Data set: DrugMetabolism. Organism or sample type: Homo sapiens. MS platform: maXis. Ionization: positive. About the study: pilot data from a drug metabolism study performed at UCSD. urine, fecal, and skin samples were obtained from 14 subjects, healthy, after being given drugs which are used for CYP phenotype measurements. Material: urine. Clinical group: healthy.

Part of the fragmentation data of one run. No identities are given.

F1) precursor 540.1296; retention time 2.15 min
# mass  INTENSITY
198.056  1.00
540.126  0.80
168.100  0.42
538.152  0.42
151.093  0.36
364.098  0.35
199.059  0.28
287.095  0.25
180.046  0.25
341.098  0.24
274.095  0.15
365.105  0.15
200.054  0.13
362.115  0.13
362.135  0.13
136.069  0.13
307.050  0.13
180.995  0.12
275.179  0.11
160.076  0.11
184.073  0.11
283.074  0.10

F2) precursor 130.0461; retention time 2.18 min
# mass  INTENSITY
130.047  1.00
84.039  0.54
83.055  0.06

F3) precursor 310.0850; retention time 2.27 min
# mass  INTENSITY
181.041  1.00
130.047  0.28
310.085  0.22
182.042  0.10
281.001  0.04
183.037  0.03
88.033  0.03
166.015  0.02

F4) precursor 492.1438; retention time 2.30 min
# mass  INTENSITY
492.142  1.00
316.111  0.36
317.112  0.10
182.057  0.08
337.103  0.08
283.129  0.04
318.105  0.04
313.063  0.03
489.174  0.03
135.049  0.03
490.137  0.02
267.099  0.02
393.030  0.02
261.103  0.02
331.815  0.02
133.066  0.02
331.976  0.02
337.166  0.02
393.080  0.02
161.022  0.02
297.131  0.02
314.139  0.02

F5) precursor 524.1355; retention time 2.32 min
# mass  INTENSITY
522.154  1.00
346.123  0.97
524.135  0.96
348.099  0.68
346.087  0.21
284.146  0.18
182.060  0.16
347.126  0.15
522.209  0.11
181.011  0.10
165.072  0.08
349.121  0.08
135.053  0.06
347.081  0.06
244.170  0.05
166.085  0.05
350.113  0.05
403.457  0.05
290.040  0.04
194.086  0.04
402.116  0.04
521.026  0.04

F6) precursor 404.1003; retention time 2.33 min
# mass  INTENSITY
404.102  1.00
228.067  0.38
230.062  0.04
213.118  0.03
198.078  0.03
211.137  0.03
334.932  0.03
229.154  0.03
229.071  0.03
173.142  0.03
181.067  0.02
180.066  0.02
373.391  0.02
122.052  0.02
325.105  0.02
281.082  0.02
119.081  0.02
120.080  0.02
297.102  0.02
377.158  0.02
182.071  0.02
183.206  0.02

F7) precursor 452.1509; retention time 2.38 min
# mass  INTENSITY
452.151  1.00
300.165  0.56
285.141  0.23
331.129  0.15
152.085  0.07
286.143  0.06
301.164  0.06
299.159  0.05
271.160  0.05
149.080  0.03
284.137  0.02
257.150  0.02
272.164  0.02
332.127  0.02
255.130  0.02
165.097  0.01
450.030  0.01
269.151  0.01
256.149  0.01
299.374  0.01
300.248  0.01
242.074  0.01

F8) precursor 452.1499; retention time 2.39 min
# mass  INTENSITY
452.149  1.00
300.164  0.67
285.143  0.38
331.131  0.36
152.086  0.27
149.081  0.24
301.163  0.17
450.214  0.11
299.160  0.10
284.130  0.09
153.087  0.08
255.134  0.08
281.145  0.07
177.047  0.06
332.127  0.06
219.172  0.06
232.027  0.05
264.137  0.05
333.139  0.05
137.061  0.05
188.012  0.05
412.048  0.05

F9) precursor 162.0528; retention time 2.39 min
# mass  INTENSITY
162.052  1.00
118.060  0.76
119.060  0.09
117.057  0.09
144.038  0.09
116.044  0.08
119.083  0.06

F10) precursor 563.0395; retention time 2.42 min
# mass  INTENSITY
293.014  1.00
295.008  0.14
294.016  0.10
291.135  0.03
311.014  0.03
292.970  0.02
292.132  0.02
313.016  0.02

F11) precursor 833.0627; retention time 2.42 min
# mass  INTENSITY
293.012  1.00
295.010  0.13
563.038  0.11
294.016  0.07
564.040  0.05
311.021  0.03
312.023  0.02

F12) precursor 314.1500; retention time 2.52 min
# mass  INTENSITY
314.151  1.00
149.057  0.37
295.036  0.12
275.030  0.09
286.128  0.09
154.011  0.08
193.120  0.07
147.072  0.06
312.139  0.06
173.105  0.05
250.132  0.05
297.145  0.05
281.106  0.04
274.981  0.04
275.081  0.04
196.963  0.04
292.026  0.04
111.080  0.04
256.086  0.04
237.096  0.04

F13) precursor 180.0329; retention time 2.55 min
# mass  INTENSITY
180.034  1.00
165.009  0.21
150.053  0.17
139.060  0.14
168.059  0.14
163.062  0.12
122.059  0.05
152.018  0.03
123.061  0.03
157.971  0.03
153.009  0.02
80.044  0.02
166.010  0.02
103.003  0.02
136.077  0.02
178.109  0.02
148.028  0.02
153.979  0.02
121.032  0.02
137.083  0.02
151.107  0.02
166.070  0.02

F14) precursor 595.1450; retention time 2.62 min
# mass  INTENSITY
339.157  1.00
515.184  0.93
337.140  0.75
513.168  0.57
321.147  0.34
516.192  0.33
514.178  0.30
419.113  0.24
417.102  0.24
419.085  0.23
303.135  0.21
340.157  0.20
418.100  0.18
319.126  0.17
479.172  0.17
338.143  0.17
279.129  0.16
340.121  0.16
593.120  0.15
497.187  0.14
337.107  0.13
535.001  0.13

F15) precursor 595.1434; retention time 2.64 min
# mass  INTENSITY
339.158  1.00
515.186  0.70
592.308  0.41
337.138  0.36
177.111  0.26
513.177  0.23
534.993  0.22
516.192  0.19
319.124  0.15
535.999  0.15
514.177  0.14
419.118  0.13
531.151  0.13
401.117  0.10
593.358  0.10
434.053  0.10
475.166  0.10
417.099  0.09
438.108  0.09
340.159  0.09
548.135  0.09
300.165  0.08

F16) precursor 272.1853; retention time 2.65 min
# mass  INTENSITY
213.108  1.00
111.077  0.50
85.021  0.35
211.095  0.17
156.012  0.16
157.031  0.15
179.978  0.15
116.070  0.14
227.159  0.14
236.268  0.14
241.042  0.14
170.990  0.14
190.996  0.13
213.020  0.13
191.107  0.12
147.087  0.12
155.073  0.12
195.137  0.11
86.024  0.11
237.185  0.11
214.116  0.10
218.076  0.10

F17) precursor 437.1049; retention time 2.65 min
# mass  INTENSITY
261.071  1.00
437.110  0.17
260.128  0.17
217.035  0.16
262.078  0.12
329.090  0.11
247.124  0.10
317.149  0.10
229.128  0.09
378.062  0.08
228.152  0.08
429.173  0.07
342.110  0.07
242.086  0.07
421.142  0.07
247.151  0.06
209.052  0.06
275.209  0.06
303.026  0.06
181.012  0.06
284.023  0.06
305.842  0.06

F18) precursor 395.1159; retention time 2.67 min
# mass  INTENSITY
133.061  1.00
149.055  0.64
377.105  0.61
147.077  0.53
229.019  0.33
121.060  0.22
149.094  0.19
297.149  0.18
221.077  0.14
378.112  0.13
359.105  0.13
245.044  0.13
150.061  0.11
134.066  0.10
201.127  0.09
279.137  0.07
201.020  0.07
379.098  0.05
265.069  0.05
298.151  0.04
217.110  0.04
249.102  0.04

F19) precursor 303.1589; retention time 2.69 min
# mass  INTENSITY
301.174  1.00
249.152  0.10
119.081  0.09
203.138  0.09
271.146  0.07
231.150  0.07
212.106  0.06
185.039  0.06
203.103  0.06
147.070  0.06
164.035  0.06
243.129  0.06
121.054  0.05
237.076  0.05
249.048  0.05
255.131  0.05
143.080  0.04
250.150  0.04
85.020  0.04
189.051  0.04
232.139  0.04
267.140  0.04

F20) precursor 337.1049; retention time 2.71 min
# mass  INTENSITY
337.103  1.00
275.159  0.23
85.023  0.05
318.074  0.03
276.154  0.03
217.052  0.03
263.132  0.03
277.052  0.03
335.082  0.03
150.055  0.02
312.080  0.02
203.094  0.02
260.945  0.02
125.019  0.02
319.054  0.02
250.950  0.02
300.165  0.02
220.099  0.02
319.142  0.02
244.051  0.02
292.097  0.02
335.177  0.02

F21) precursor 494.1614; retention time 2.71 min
# mass  INTENSITY
494.161  1.00
300.165  0.90
285.142  0.49
152.086  0.24
301.168  0.23
286.143  0.12
149.080  0.10
165.097  0.09
331.127  0.08
257.148  0.08
182.058  0.07
299.155  0.07
271.158  0.06
183.066  0.05
319.109  0.04
318.167  0.04
365.114  0.04
179.103  0.03
247.172  0.03
255.128  0.03
270.154  0.03
270.112  0.03

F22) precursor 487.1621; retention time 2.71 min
# mass  INTENSITY
191.068  1.00
311.133  0.81
149.057  0.72
247.131  0.31
312.132  0.24
229.116  0.12
405.159  0.11
192.070  0.11
150.055  0.10
163.073  0.08
325.094  0.08
313.112  0.07
135.039  0.06
237.059  0.06
195.039  0.05
309.175  0.05
253.176  0.05
248.137  0.05
149.102  0.05
275.191  0.05
254.138  0.05
255.078  0.04

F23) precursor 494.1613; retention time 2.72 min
# mass  INTENSITY
494.161  1.00
300.166  0.73
285.141  0.43
301.170  0.13
152.087  0.12
182.061  0.10
286.146  0.09
299.158  0.06
136.072  0.06
149.079  0.05
165.094  0.05
284.136  0.04
282.155  0.04
233.152  0.03
319.119  0.03
257.143  0.03
331.131  0.03
107.043  0.03
317.186  0.03
216.116  0.02
302.140  0.02
492.188  0.02

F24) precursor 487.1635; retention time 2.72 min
# mass  INTENSITY
191.069  1.00
311.129  0.89
149.058  0.55
247.129  0.27
163.069  0.12
150.059  0.11
312.130  0.11
485.193  0.10
192.071  0.09
229.123  0.09
405.156  0.07
309.219  0.07
135.037  0.06
233.153  0.06
159.111  0.05
230.127  0.05
294.093  0.05
248.134  0.05
276.075  0.04
313.141  0.04
451.142  0.04
311.188  0.04

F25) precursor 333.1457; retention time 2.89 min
# mass  INTENSITY
333.146  1.00
182.061  0.38
150.088  0.13
152.086  0.08
151.096  0.07
300.165  0.07
168.099  0.05
331.129  0.05
136.071  0.05
149.059  0.04
183.066  0.04
120.074  0.02
299.158  0.02
150.057  0.02
166.033  0.01
152.029  0.01
255.158  0.01
255.280  0.01
277.144  0.01
287.156  0.01
184.057  0.01
284.143  0.01

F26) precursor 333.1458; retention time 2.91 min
# mass  INTENSITY
333.146  1.00
182.060  0.26
152.086  0.10
150.090  0.10
331.129  0.08
149.057  0.06
300.164  0.06
151.094  0.05
331.221  0.03
316.115  0.02
168.103  0.02
183.065  0.02
291.121  0.02
152.062  0.02
121.082  0.01
153.096  0.01
184.060  0.01
285.146  0.01
294.776  0.01
301.166  0.01
120.076  0.01
166.031  0.01

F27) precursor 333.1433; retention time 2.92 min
# mass  INTENSITY
333.147  1.00
331.128  0.73
182.063  0.28
149.056  0.19
150.087  0.16
152.086  0.14
300.166  0.10
151.090  0.05
120.075  0.05
316.102  0.05
135.121  0.04
273.111  0.04
331.206  0.04
183.046  0.04
208.994  0.04
273.146  0.04
285.145  0.04
150.056  0.03
175.104  0.03
183.066  0.03
268.106  0.03
331.368  0.03

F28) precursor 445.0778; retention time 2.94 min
# mass  INTENSITY
182.060  1.00
365.120  0.54
285.145  0.20
300.167  0.17
184.064  0.14
151.098  0.10
253.174  0.10
215.124  0.08
443.109  0.08
153.084  0.07
283.126  0.07
235.169  0.06
183.068  0.06
133.077  0.06
271.129  0.06
366.122  0.06
367.122  0.06
179.107  0.06
249.121  0.06
274.139  0.05
237.184  0.05
272.136  0.05

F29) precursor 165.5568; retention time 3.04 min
# mass  INTENSITY
143.994  1.00
148.069  0.94
93.066  0.61
147.040  0.40
157.039  0.40
138.070  0.35
129.051  0.34
75.027  0.27
84.953  0.24
163.033  0.24

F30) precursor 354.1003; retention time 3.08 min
# mass  INTENSITY
354.101  1.00
274.143  0.71
189.050  0.22
275.144  0.10
161.056  0.07
269.009  0.03
143.047  0.03
123.040  0.03
273.139  0.02
147.035  0.02
150.086  0.02
270.011  0.02
276.152  0.02
86.090  0.02
141.009  0.02
190.055  0.02

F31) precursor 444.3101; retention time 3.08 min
# mass  INTENSITY
444.309  1.00
429.225  0.14
388.990  0.06
249.160  0.06
235.132  0.06
274.064  0.06
268.133  0.06
152.085  0.05
159.024  0.05
249.020  0.05
219.160  0.05
233.004  0.05
369.155  0.05
320.112  0.05
161.069  0.04
233.149  0.04
267.155  0.04
271.128  0.04
371.270  0.04
403.031  0.04
430.225  0.04
161.131  0.04

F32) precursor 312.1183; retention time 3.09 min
# mass  INTENSITY
312.119  1.00
310.202  0.75
85.022  0.19
251.122  0.08
149.060  0.06
277.151  0.06
121.099  0.05
149.098  0.05
230.062  0.05
271.096  0.03
278.161  0.02
93.064  0.02
295.101  0.02
160.978  0.02
275.164  0.02
109.100  0.02
143.105  0.02
79.044  0.02
252.146  0.02
217.074  0.02
243.091  0.02
200.110  0.02

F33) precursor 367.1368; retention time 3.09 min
# mass  INTENSITY
367.134  1.00
365.140  0.31
199.024  0.27
181.008  0.19
365.188  0.14
331.208  0.13
143.048  0.13
221.050  0.12
119.082  0.12
194.821  0.11
207.108  0.11
203.063  0.09
224.960  0.09
305.089  0.09
91.036  0.08
265.810  0.08
220.142  0.08
137.057  0.08
129.054  0.07
182.065  0.07
292.035  0.07
294.903  0.07

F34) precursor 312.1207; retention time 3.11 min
# mass  INTENSITY
310.201  1.00
85.023  0.38
312.119  0.15
251.129  0.11
149.093  0.07
121.096  0.07
144.098  0.05
252.131  0.04

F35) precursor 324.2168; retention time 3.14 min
# mass  INTENSITY
324.216  1.00
119.081  0.31
121.097  0.13
171.061  0.11
85.023  0.05
163.119  0.05
265.140  0.04
131.029  0.03
256.088  0.03
229.112  0.03
95.038  0.03
141.008  0.03
75.092  0.03
213.164  0.03
270.002  0.02
227.128  0.02
121.071  0.02
167.075  0.02
181.117  0.02
145.098  0.02
122.103  0.02
163.104  0.02

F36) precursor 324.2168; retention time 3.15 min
# mass  INTENSITY
324.216  1.00
119.082  0.46
121.097  0.20
85.024  0.06
145.101  0.06
120.089  0.04
161.130  0.04
264.917  0.04
318.933  0.04
197.953  0.03
214.039  0.03
227.140  0.03
121.972  0.03
163.073  0.03
131.033  0.03
146.056  0.03
287.191  0.03
322.164  0.03
269.120  0.03
243.136  0.03
155.044  0.02
160.081  0.02

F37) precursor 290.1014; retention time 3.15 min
# mass  INTENSITY
201.053  1.00
202.056  0.19
171.040  0.07
143.049  0.06
288.212  0.04
217.054  0.04
201.019  0.04
235.163  0.03
189.094  0.03
241.030  0.03
90.963  0.03
270.191  0.03
115.044  0.03
155.955  0.03
166.978  0.03
230.159  0.03
147.078  0.02
195.134  0.02
200.831  0.02
270.097  0.02
275.249  0.02
156.088  0.02

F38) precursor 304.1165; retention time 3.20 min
# mass  INTENSITY
201.053  1.00
302.240  0.29
304.113  0.17
202.049  0.16
223.165  0.14
239.163  0.12
133.100  0.11
171.007  0.10
235.951  0.09
237.034  0.09
201.084  0.09
115.049  0.08
207.105  0.08
286.037  0.08
162.005  0.07
130.072  0.07
205.005  0.07
134.949  0.06
246.201  0.06
159.012  0.05
286.176  0.05
293.068  0.05

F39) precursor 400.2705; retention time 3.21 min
# mass  INTENSITY
400.266  1.00
338.111  0.17
285.130  0.12
283.132  0.10
376.991  0.08
305.012  0.08
356.995  0.08
374.049  0.08
197.149  0.08
203.143  0.08
85.078  0.08
161.127  0.08
181.117  0.08
273.120  0.08
342.092  0.08
216.147  0.07
223.896  0.07
260.941  0.07
394.233  0.07
362.250  0.07
153.064  0.07
356.939  0.07

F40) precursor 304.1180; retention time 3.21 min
# mass  INTENSITY
302.233  1.00
243.162  0.27
201.057  0.21
85.022  0.13
182.116  0.09
244.165  0.09
141.118  0.08
212.955  0.07
216.085  0.06
220.060  0.06
128.114  0.05
242.171  0.05
173.056  0.04
194.900  0.04
237.053  0.04
245.074  0.04
199.146  0.04
133.013  0.04
247.176  0.04
137.129  0.04
204.780  0.04
242.972  0.04

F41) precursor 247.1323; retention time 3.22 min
# mass  INTENSITY
231.140  1.00
149.058  0.41
153.124  0.34
135.109  0.14
247.128  0.14
232.144  0.09
145.099  0.07
209.051  0.06
96.061  0.05
95.080  0.05
171.138  0.05
179.069  0.05
123.005  0.05
97.069  0.04
230.857  0.04
103.018  0.04
136.100  0.04
84.954  0.04
105.065  0.04
178.101  0.04
150.061  0.03
174.989  0.03

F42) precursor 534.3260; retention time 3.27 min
# mass  INTENSITY
358.296  1.00
340.287  0.52
516.319  0.23
323.273  0.19
322.280  0.15
475.192  0.14
369.183  0.10
324.268  0.09
97.020  0.09
95.084  0.09
322.256  0.09
136.052  0.09
359.238  0.09
532.231  0.09
320.288  0.08
434.080  0.08
412.097  0.08
240.203  0.08
262.230  0.08
364.046  0.08
137.054  0.07
238.187  0.07

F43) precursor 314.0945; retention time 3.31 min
# mass  INTENSITY
314.096  1.00
149.057  0.40
255.164  0.20
281.116  0.15
312.218  0.12
194.995  0.09
255.110  0.08
166.029  0.08
256.117  0.07
135.109  0.06
85.023  0.06
256.167  0.06
105.029  0.05
150.059  0.05
105.072  0.05
266.099  0.05
219.139  0.04
157.047  0.04
157.100  0.04
153.123  0.04
215.003  0.04
241.094  0.04

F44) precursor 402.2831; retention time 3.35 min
# mass  INTENSITY
402.284  1.00
349.065  0.14
384.190  0.11
343.201  0.10
205.164  0.09
90.024  0.09
331.051  0.09
123.114  0.08
214.997  0.08
302.996  0.08
225.182  0.08
360.972  0.08
239.145  0.08
314.054  0.08
254.914  0.07
321.997  0.07
346.143  0.07
139.999  0.07
323.091  0.07
384.129  0.07
385.130  0.07
142.944  0.06

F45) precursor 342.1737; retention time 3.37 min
# mass  INTENSITY
342.174  1.00
199.078  0.32
283.108  0.26
163.076  0.18
119.084  0.14
181.067  0.14
85.025  0.13
284.101  0.11
221.147  0.11
219.174  0.10
83.054  0.08
129.065  0.08
283.997  0.08
200.086  0.07
211.155  0.07
302.083  0.07
287.167  0.07
116.059  0.07
163.103  0.07
246.170  0.07
298.184  0.07
236.104  0.06

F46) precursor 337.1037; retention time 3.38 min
# mass  INTENSITY
337.103  1.00
135.113  0.04
149.116  0.03
320.200  0.03
291.107  0.02
197.059  0.02
93.065  0.02
229.164  0.02
119.071  0.02
254.979  0.02
111.071  0.02
136.118  0.02
141.088  0.02
259.911  0.02
234.877  0.02
335.175  0.02
186.919  0.01
246.016  0.01

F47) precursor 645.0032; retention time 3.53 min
# mass  INTENSITY
337.107  1.00
99.985  0.87
406.251  0.87
508.531  0.84
266.992  0.76
413.167  0.76
548.300  0.76
311.249  0.73
194.060  0.70
197.032  0.70
339.928  0.70
631.058  0.70
493.483  0.68
194.870  0.65
589.148  0.65
642.194  0.62
214.965  0.59
484.849  0.59
581.835  0.59
407.001  0.57
484.956  0.57
545.831  0.57

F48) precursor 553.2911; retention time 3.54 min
# mass  INTENSITY
553.291  1.00
343.263  0.19
343.230  0.10
341.205  0.09
332.196  0.07
177.156  0.07
339.193  0.07
437.239  0.06
549.065  0.06
438.210  0.06
316.772  0.05
98.089  0.05
321.189  0.05
285.150  0.05
165.097  0.05
206.946  0.05
159.111  0.05
210.990  0.05
337.103  0.05
161.096  0.04
307.200  0.04
316.907  0.04

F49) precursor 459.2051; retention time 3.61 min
# mass  INTENSITY
121.097  1.00
265.158  0.27
163.107  0.26
119.081  0.16
135.112  0.10
122.103  0.10
217.156  0.10
105.034  0.06
164.118  0.06
177.035  0.06
281.073  0.05
145.077  0.05
157.099  0.05
388.964  0.05
449.189  0.05
141.088  0.04
171.078  0.04
266.169  0.04
263.231  0.04
333.035  0.04
344.873  0.04
197.096  0.04

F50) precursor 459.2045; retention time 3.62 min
# mass  INTENSITY
121.098  1.00
163.109  0.39
265.159  0.20
119.080  0.13
122.102  0.10
103.052  0.10
145.097  0.08
247.149  0.07
135.111  0.07
171.084  0.07
217.159  0.06
199.146  0.05
131.049  0.04
164.122  0.04
181.152  0.03
103.033  0.03
417.087  0.03
434.846  0.03
105.031  0.03
106.035  0.03
274.905  0.02
351.111  0.02

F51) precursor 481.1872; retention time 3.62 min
# mass  INTENSITY
305.154  1.00
481.184  0.99
307.191  0.09
306.162  0.09
380.077  0.08
307.145  0.08
306.137  0.07
393.164  0.07
217.030  0.07
423.040  0.06
478.251  0.06
200.058  0.06
304.859  0.06
181.074  0.06
305.311  0.06
385.215  0.06
417.000  0.06
285.152  0.05
289.240  0.05
437.166  0.05
165.160  0.05
302.933  0.05

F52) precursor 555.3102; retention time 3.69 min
# mass  INTENSITY
555.309  1.00
345.245  0.22
435.176  0.06
488.990  0.05
318.256  0.05
396.832  0.05
453.189  0.05
230.933  0.05
323.148  0.05
151.039  0.04
144.098  0.04
354.953  0.04
413.973  0.04
492.098  0.04
189.162  0.04
274.109  0.04
191.063  0.04
231.108  0.04
426.265  0.04
512.787  0.04
203.174  0.04
271.203  0.04

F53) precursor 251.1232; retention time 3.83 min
# mass  INTENSITY
209.116  1.00
210.120  0.18
219.051  0.13
251.125  0.08
190.842  0.07
135.070  0.06
233.107  0.06
153.051  0.05
192.918  0.05
105.028  0.05
210.855  0.05
216.951  0.04

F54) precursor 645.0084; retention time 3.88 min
# mass  INTENSITY
142.933  1.00
510.890  0.67
538.007  0.65
544.983  0.61
609.388  0.59
572.312  0.57
416.782  0.54
492.533  0.52
590.620  0.52
448.335  0.50
523.858  0.50
565.015  0.50
597.901  0.50
286.953  0.48
341.068  0.48
488.046  0.48
499.408  0.48
582.006  0.48
262.922  0.46
513.029  0.46
525.892  0.46
552.017  0.46

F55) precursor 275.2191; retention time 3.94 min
# mass  INTENSITY
275.218  1.00
207.049  0.52
252.020  0.39
232.094  0.31
215.151  0.30
83.016  0.28
141.048  0.24
141.014  0.18

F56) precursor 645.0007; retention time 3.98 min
# mass  INTENSITY
645.010  1.00
374.004  0.33
641.350  0.33
461.959  0.25
546.995  0.22
518.484  0.21
526.013  0.21
217.092  0.20
525.092  0.19
142.948  0.19
177.101  0.19
545.273  0.19
337.077  0.18
535.853  0.18
455.854  0.17
596.963  0.17
642.300  0.16
232.915  0.15
337.106  0.15
537.140  0.15
289.024  0.14
440.789  0.14

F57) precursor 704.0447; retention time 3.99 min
# mass  INTENSITY
644.018  1.00
645.013  0.34
595.119  0.11
556.774  0.08
386.856  0.07
620.938  0.07
239.013  0.07
666.721  0.07
319.045  0.06
373.087  0.06
505.183  0.06
309.077  0.06
540.951  0.06
555.001  0.06
645.127  0.06
649.049  0.06
562.978  0.05
397.968  0.05
600.992  0.04
494.967  0.04
641.018  0.04
660.087  0.04

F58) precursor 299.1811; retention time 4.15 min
# mass  INTENSITY
299.183  1.00
297.240  0.13
220.985  0.11
95.083  0.10
236.153  0.10
222.029  0.09
228.070  0.07
253.183  0.07
279.239  0.07
259.080  0.06
240.999  0.06
254.166  0.06
270.907  0.06
284.182  0.06

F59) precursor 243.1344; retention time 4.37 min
# mass  INTENSITY
243.134  1.00
226.191  0.08
186.080  0.06
144.989  0.06
105.029  0.05
161.114  0.05
225.147  0.05

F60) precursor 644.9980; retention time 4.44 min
# mass  INTENSITY
644.994  1.00
534.993  0.85
439.103  0.73
545.992  0.58
472.007  0.56
430.100  0.54
283.870  0.52
399.056  0.48
536.749  0.48
503.824  0.46
488.933  0.44
538.275  0.40
259.061  0.38
349.264  0.38
586.998  0.38
465.026  0.35
578.996  0.35
642.981  0.35
296.959  0.33
530.797  0.33
642.552  0.33

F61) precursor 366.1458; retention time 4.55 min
# mass  INTENSITY
304.877  1.00
306.211  0.61
250.894  0.50
191.103  0.47

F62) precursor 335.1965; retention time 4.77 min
# mass  INTENSITY
335.195  1.00
250.890  0.43
153.049  0.31
333.147  0.29
299.154  0.28
234.868  0.24
250.938  0.24
333.238  0.23

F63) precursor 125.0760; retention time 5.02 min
# mass  INTENSITY
115.946  1.00
